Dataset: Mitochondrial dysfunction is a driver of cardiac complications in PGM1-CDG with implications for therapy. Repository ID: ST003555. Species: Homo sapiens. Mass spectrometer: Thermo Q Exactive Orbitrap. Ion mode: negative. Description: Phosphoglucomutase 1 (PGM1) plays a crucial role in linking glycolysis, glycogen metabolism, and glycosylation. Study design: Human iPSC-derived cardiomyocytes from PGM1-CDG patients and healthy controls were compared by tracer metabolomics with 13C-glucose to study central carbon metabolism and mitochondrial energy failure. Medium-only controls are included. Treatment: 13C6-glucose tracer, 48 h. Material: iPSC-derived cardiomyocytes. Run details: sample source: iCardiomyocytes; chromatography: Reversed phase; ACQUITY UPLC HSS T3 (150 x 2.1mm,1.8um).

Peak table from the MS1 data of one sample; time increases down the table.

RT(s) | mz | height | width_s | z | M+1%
1166 | 283.028 | 4.3e6 | 17 | 1 | 5
1166 | 185.043 | 1.2e6 | 60 | - | -
1166 | 187.010 | 1.1e6 | 23 | - | -
1166 | 269.013 | 7.5e5 | 13 | - | -
1166 | 209.005 | 6.6e5 | 25 | - | -
1167 | 299.006 | 1.8e6 | 24 | 1 | 8
1167 | 352.158 | 1.3e6 | 48 | 1 | 12
1167 | 156.991 | 1.2e6 | 48 | - | -
1167 | 183.028 | 5.9e5 | 63 | - | -
1168 | 217.003 | 8.0e6 | 39 | 1 | 6
1168 | 99.926 | 3.4e6 | 289 | - | -
1168 | 113.926 | 2.4e6 | 287 | - | -
1168 | 202.988 | 6.6e5 | 30 | - | -
1168 | 212.093 | 6.0e5 | 125 | - | -
1168 | 116.921 | 5.0e6 | 72 | 1 | 7
1169 | 229.057 | 6.0e5 | 21 | - | -
1169 | 257.151 | 6.4e5 | 25 | - | -
1170 | 133.924 | 6.4e5 | 112 | - | -
1170 | 132.924 | 5.3e6 | 160 | - | -
1170 | 117.919 | 1.3e6 | 125 | - | -
1172 | 114.934 | 1.4e6 | 122 | - | -
1172 | 118.927 | 7.8e5 | 114 | - | -
1172 | 244.155 | 2.4e6 | 31 | 1 | 13
1172 | 169.012 | 1.5e6 | 64 | - | -
1172 | 316.978 | 9.8e5 | 39 | - | -
1172 | 147.030 | 9.0e5 | 6 | - | -
1172 | 189.008 | 8.9e5 | 35 | - | -
1172 | 145.062 | 6.2e5 | 89 | - | -
1173 | 122.025 | 2.7e6 | 428 | - | -
1174 | 101.934 | 1.2e6 | 126 | - | -
1175 | 100.934 | 9.5e6 | 9 | - | -
1175 | 235.974 | 3.9e6 | 83 | - | -
1175 | 171.067 | 1.8e6 | 37 | 1 | 12
1175 | 317.976 | 1.3e6 | 48 | - | -
1175 | 234.976 | 7.1e6 | 26 | 1 | 7
1175 | 117.929 | 3.1e6 | 282 | - | -
1175 | 99.082 | 1.5e6 | 30 | - | -
1175 | 260.187 | 6.9e5 | 52 | - | -
1178 | 221.140 | 1.1e6 | 61 | - | -
1179 | 238.109 | 1.5e6 | 22 | 1 | 14
1180 | 236.971 | 2.8e6 | 71 | - | -
1181 | 208.950 | 7.4e5 | 68 | - | -
1183 | 141.092 | 1.2e7 | 26 | - | -
1183 | 163.040 | 1.3e6 | 30 | - | -
1183 | 98.939 | 5.0e5 | 107 | - | -
1185 | 239.090 | 8.2e5 | 26 | - | -
1186 | 590.065 | 1.0e6 | 13 | - | -
1186 | 157.087 | 1.0e7 | 32 | 1 | 9
1186 | 579.028 | 8.4e5 | 13 | - | -
1186 | 584.045 | 5.9e5 | 14 | - | -
1187 | 203.129 | 1.6e6 | 72 | - | -
1188 | 585.048 | 2.3e6 | 13 | 1 | 18
1190 | 87.009 | 8.6e6 | 167 | - | -
1190 | 119.035 | 5.3e6 | 95 | - | -
1190 | 199.098 | 6.1e5 | 34 | - | -
1190 | 239.140 | 5.0e5 | 27 | - | -
1191 | 147.030 | 1.5e6 | 14 | - | -
1191 | 214.181 | 2.6e6 | 115 | - | -
1191 | 200.166 | 6.1e5 | 98 | - | -
1193 | 141.092 | 1.4e7 | 9 | - | -
1195 | 187.098 | 4.8e6 | 25 | 1 | 9
1195 | 147.030 | 1.8e6 | 5 | - | -
1195 | 272.187 | 6.4e5 | 44 | - | -
1196 | 130.944 | 1.7e7 | 2 | - | -
1199 | 198.114 | 1.4e6 | 38 | 1 | 13
1201 | 113.097 | 1.3e7 | 12 | - | -
1201 | 147.030 | 1.6e6 | 6 | - | -
1202 | 141.092 | 1.6e7 | 2 | - | -
1202 | 130.944 | 1.6e7 | 4 | - | -
1203 | 114.093 | 1.0e6 | 83 | - | -
1204 | 302.197 | 4.9e5 | 42 | - | -
1204 | 228.161 | 2.4e6 | 127 | - | -
1204 | 286.239 | 2.0e6 | 42 | - | -
1204 | 147.030 | 1.7e6 | 3 | 1 | 7
1205 | 113.097 | 1.5e7 | 5 | 1 | 7
1205 | 195.100 | 1.7e6 | 20 | - | -
1205 | 209.067 | 1.5e6 | 52 | - | -
1205 | 159.122 | 5.3e5 | 115 | - | -
1205 | 97.066 | 4.7e5 | 28 | - | -
1206 | 222.150 | 8.9e5 | 45 | - | -
1207 | 108.996 | 6.6e5 | 34 | - | -
1208 | 185.130 | 5.3e5 | 28 | - | -
1208 | 113.097 | 1.2e7 | 4 | - | -
1208 | 147.030 | 1.7e6 | 4 | - | -
1212 | 116.921 | 4.5e6 | 49 | - | -
1212 | 186.114 | 4.2e6 | 23 | 1 | 10
1212 | 147.030 | 1.8e6 | 8 | - | -
1212 | 125.097 | 1.6e6 | 32 | - | -
1212 | 130.944 | 1.6e7 | 2 | - | -
1212 | 274.166 | 2.2e6 | 36 | 1 | 14
1212 | 240.124 | 6.8e5 | 74 | - | -
1213 | 200.093 | 4.8e5 | 111 | - | -
1213 | 171.103 | 5.0e6 | 28 | 1 | 9
1213 | 169.087 | 2.3e6 | 38 | 1 | 10
1213 | 184.098 | 1.7e6 | 29 | - | -
1213 | 135.045 | 7.0e5 | 23 | - | -
1214 | 270.207 | 5.6e5 | 66 | - | -
1216 | 337.286 | 4.8e5 | 33 | - | -
1219 | 159.103 | 7.8e6 | 91 | - | -
1219 | 212.075 | 1.5e7 | 4 | - | -
1219 | 147.030 | 1.8e6 | 5 | - | -
1219 | 521.984 | 9.6e5 | 37 | - | -
1220 | 200.129 | 3.4e6 | 24 | - | -
1220 | 489.985 | 1.5e6 | 27 | - | -
1221 | 487.979 | 4.2e6 | 27 | - | -
1221 | 182.119 | 1.1e6 | 58 | - | -
1221 | 504.944 | 9.0e5 | 29 | - | -
1221 | 527.001 | 8.7e5 | 36 | - | -
1221 | 240.124 | 7.7e5 | 5 | - | -
1222 | 482.962 | 9.0e6 | 28 | 1 | 11
1223 | 490.989 | 8.2e5 | 25 | - | -
1223 | 212.075 | 1.6e7 | 17 | - | -
1223 | 214.109 | 1.9e6 | 40 | - | -
1224 | 488.982 | 1.2e6 | 28 | - | -
1226 | 159.103 | 8.5e6 | 5 | - | -
1226 | 240.124 | 8.2e5 | 5 | - | -
1227 | 101.025 | 6.2e6 | 184 | 1 | 5
1228 | 103.040 | 6.4e6 | 326 | - | -
1228 | 202.109 | 2.8e6 | 124 | - | -
1228 | 256.228 | 1.7e6 | 21 | 1 | 15
1228 | 298.238 | 5.9e5 | 21 | 1 | 19
1228 | 147.030 | 2.1e6 | 9 | 1 | 7
1228 | 168.067 | 8.7e5 | 57 | - | -
1230 | 115.040 | 6.4e6 | 273 | - | -
1230 | 144.103 | 9.8e5 | 67 | - | -
1232 | 250.109 | 5.8e5 | 27 | - | -
1232 | 159.103 | 1.1e7 | 7 | - | -
1232 | 147.030 | 2.0e6 | 6 | - | -
1235 | 130.944 | 1.3e7 | 2 | - | -
1235 | 159.103 | 1.3e7 | 2 | - | -
1237 | 147.030 | 1.9e6 | 6 | - | -
1238 | 96.960 | 1.3e6 | 49 | - | -
1241 | 212.075 | 1.6e7 | 6 | - | -
1241 | 399.323 | 1.4e6 | 47 | - | -
1242 | 296.187 | 5.3e5 | 21 | - | -
1242 | 119.035 | 5.5e6 | 63 | - | -
1242 | 290.197 | 4.7e5 | 31 | - | -
1243 | 133.014 | 3.9e6 | 60 | - | -
1243 | 99.009 | 5.2e5 | 44 | - | -
1245 | 590.927 | 6.5e5 | 24 | - | -
1245 | 532.988 | 1.5e6 | 35 | - | -
1245 | 527.971 | 1.3e6 | 38 | 1 | 14
1245 | 595.944 | 8.0e5 | 19 | 1 | 27
1245 | 623.939 | 5.8e5 | 25 | 1 | 29
1246 | 145.014 | 4.1e6 | 85 | - | -
1246 | 618.922 | 5.6e5 | 22 | - | -
1247 | 212.075 | 1.5e7 | 5 | - | -
1248 | 509.000 | 3.0e6 | 17 | - | -
1248 | 193.027 | 1.1e6 | 16 | - | -
1249 | 141.092 | 1.4e7 | 3 | - | -
1249 | 116.929 | 1.3e7 | 3 | - | -
1249 | 510.003 | 5.1e6 | 17 | - | -
1249 | 147.030 | 2.2e6 | 9 | - | -
1249 | 195.033 | 8.6e5 | 26 | - | -
1249 | 620.093 | 5.0e5 | 10 | 2 | 42
1249 | 159.100 | 1.0e6 | 7 | - | -
1250 | 480.983 | 5.9e5 | 13 | 1 | 36
1251 | 196.037 | 6.5e5 | 29 | - | -
1253 | 191.020 | 3.1e6 | 30 | 1 | 13
1253 | 193.027 | 1.2e6 | 14 | - | -
1253 | 194.030 | 6.7e5 | 25 | - | -
1254 | 319.212 | 2.0e6 | 12 | 1 | 19
1254 | 133.014 | 4.3e6 | 8 | - | -
1254 | 175.061 | 8.3e5 | 124 | - | -
1254 | 241.106 | 6.7e5 | 33 | - | -
1254 | 499.412 | 5.7e5 | 14 | 1 | 31
1254 | 287.197 | 4.9e5 | 52 | - | -
1255 | 142.124 | 4.8e6 | 5 | - | -
1256 | 141.017 | 7.7e6 | 3 | - | -
1257 | 159.099 | 8.6e5 | 6 | - | -
1257 | 159.106 | 8.8e5 | 9 | - | -
1258 | 130.944 | 9.3e6 | 3 | - | -
1258 | 133.014 | 4.4e6 | 26 | 1 | 6
1258 | 147.030 | 1.7e6 | 19 | - | -
1259 | 242.140 | 2.1e6 | 20 | 1 | 13
1261 | 130.944 | 8.8e6 | 2 | - | -
1261 | 244.939 | 5.8e5 | 35 | - | -
1262 | 142.124 | 8.2e6 | 11 | 1 | 9
1264 | 186.114 | 5.1e6 | 26 | 1 | 10
1265 | 141.017 | 1.1e7 | 5 | - | -
1265 | 159.106 | 4.9e5 | 6 | - | -
1268 | 141.017 | 1.2e7 | 2 | - | -
1268 | 184.098 | 4.1e6 | 18 | 1 | 10
1269 | 141.017 | 1.2e7 | 2 | - | -
1269 | 200.859 | 6.1e5 | 31 | - | -
1273 | 256.119 | 5.8e5 | 77 | - | -
1277 | 464.106 | 1.2e6 | 63 | - | -
1278 | 130.944 | 1.1e7 | 3 | - | -
1280 | 141.017 | 1.4e7 | 5 | - | -
1280 | 130.944 | 1.1e7 | 6 | - | -
1282 | 286.239 | 3.3e6 | 30 | - | -
1282 | 147.030 | 8.0e5 | 7 | - | -
1287 | 157.087 | 1.5e7 | 6 | - | -
1287 | 143.072 | 2.4e6 | 21 | - | -
1287 | 212.166 | 1.4e6 | 27 | 1 | 12
1287 | 287.242 | 5.5e5 | 31 | - | -
1289 | 157.087 | 1.6e7 | 4 | 1 | 9
1289 | 113.097 | 3.9e6 | 21 | 1 | 8
1289 | 147.030 | 7.2e5 | 5 | - | -
1289 | 239.090 | 5.2e5 | 19 | - | -
